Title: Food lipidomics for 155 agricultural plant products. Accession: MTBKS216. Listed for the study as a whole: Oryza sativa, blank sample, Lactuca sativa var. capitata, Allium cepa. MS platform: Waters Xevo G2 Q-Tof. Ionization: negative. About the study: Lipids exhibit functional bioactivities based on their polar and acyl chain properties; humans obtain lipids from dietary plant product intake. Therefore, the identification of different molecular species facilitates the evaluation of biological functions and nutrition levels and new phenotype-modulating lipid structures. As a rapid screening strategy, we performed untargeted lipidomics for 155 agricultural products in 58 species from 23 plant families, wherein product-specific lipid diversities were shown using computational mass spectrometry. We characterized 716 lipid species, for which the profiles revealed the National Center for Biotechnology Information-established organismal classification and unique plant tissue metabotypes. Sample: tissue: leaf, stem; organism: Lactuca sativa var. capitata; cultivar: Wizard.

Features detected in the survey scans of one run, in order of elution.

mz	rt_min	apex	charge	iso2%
710.478	4.30	2.7e2	-	-
861.536	4.30	1.6e2	-	-
711.490	4.33	5.9e2	-	-
954.606	4.33	5.6e2	-	-
758.497	4.33	4.7e2	-	-
671.460	4.33	3.9e2	-	-
947.559	4.33	3.5e2	-	-
123.054	4.33	1.9e2	-	-
820.551	4.34	5.7e2	-	-
932.654	4.34	5.2e2	-	-
744.503	4.34	4.9e2	-	-
683.467	4.34	3.7e2	-	-
917.542	4.34	3.6e2	-	-
871.559	4.34	2.7e2	-	-
1471.092	4.34	2.4e2	-	-
824.543	4.35	5.2e2	-	-
811.568	4.35	2.7e2	-	-
695.461	4.35	1.9e2	-	-
1469.073	4.36	6.2e2	1	-
795.556	4.36	5.0e2	1	-
783.542	4.36	4.7e2	-	-
831.588	4.36	4.0e2	-	-
880.546	4.36	3.9e2	-	-
778.559	4.36	3.8e2	-	-
1584.128	4.36	3.7e2	-	-
786.609	4.38	4.3e2	-	-
890.584	4.38	1.7e2	-	-
856.607	4.39	5.8e2	-	-
813.582	4.39	3.9e2	-	-
833.631	4.39	3.5e2	-	-
600.522	4.39	2.7e2	-	-
255.238	4.39	1.8e2	-	-
411.389	4.40	6.8e2	-	-
924.514	4.40	3.4e2	-	-
144.885	4.40	1.8e2	-	-
693.451	4.41	4.7e2	-	-
109.041	4.41	4.6e2	-	-
1009.534	4.43	4.4e2	-	-
1317.893	4.43	2.6e2	-	-
1097.385	4.44	5.9e2	-	-
1044.554	4.44	3.0e2	-	-
162.839	4.44	2.2e2	-	-
1096.390	4.45	3.2e2	-	-
998.541	4.45	2.6e2	-	-
1042.571	4.45	2.0e2	-	-
197.808	4.48	6.8e2	-	-
954.147	4.48	3.2e2	-	-
199.801	4.50	4.1e2	-	-
1085.357	4.50	3.9e2	-	-
1018.557	4.50	3.3e2	-	-
195.811	4.51	5.5e2	-	-
182.831	4.51	2.6e2	-	-
1591.998	4.51	2.5e2	-	-
979.512	4.51	2.1e2	-	-
1040.563	4.51	1.9e2	-	-
1019.521	4.53	4.6e2	-	-
981.513	4.53	3.8e2	-	-
671.464	4.53	2.6e2	-	-
1023.542	4.53	2.1e2	-	-
1033.540	4.53	2.1e2	-	-
683.466	4.54	2.8e2	-	-
1049.561	4.54	2.5e2	-	-
816.591	4.56	2.8e2	-	-
824.534	4.56	2.6e2	-	-
142.882	4.56	2.4e2	-	-
962.581	4.57	4.8e2	-	-
843.580	4.57	4.4e2	-	-
817.536	4.57	2.4e2	-	-
659.497	4.57	2.0e2	-	-
984.530	4.57	1.9e2	-	-
846.631	4.58	5.0e2	-	-
739.525	4.58	5.8e2	-	-
948.686	4.58	5.2e2	-	-
922.642	4.58	4.6e2	-	-
714.519	4.58	4.4e2	-	-
851.598	4.58	4.2e2	-	-
813.560	4.58	4.0e2	-	-
106.043	4.58	1.7e2	-	-
851.587	4.59	5.3e2	-	-
961.567	4.59	4.2e2	-	-
794.546	4.59	3.9e2	-	-
584.535	4.59	3.5e2	-	-
963.572	4.59	3.3e2	-	-
740.546	4.59	2.6e2	-	-
870.611	4.59	2.1e2	-	-
672.467	4.59	1.8e2	-	-
841.573	4.60	2.8e2	-	-
930.694	4.60	1.5e2	-	-
800.556	4.61	6.8e2	-	-
1015.659	4.61	4.3e2	1	-
685.473	4.61	3.2e2	-	-
898.560	4.61	2.0e2	-	-
1590.171	4.61	1.6e2	-	-
827.558	4.62	3.6e2	-	-
847.581	4.62	3.2e2	-	-
1529.149	4.62	3.2e2	-	-
812.555	4.63	5.8e2	-	-
852.599	4.63	3.6e2	-	-
740.521	4.63	3.2e2	-	-
848.586	4.63	2.9e2	1	-
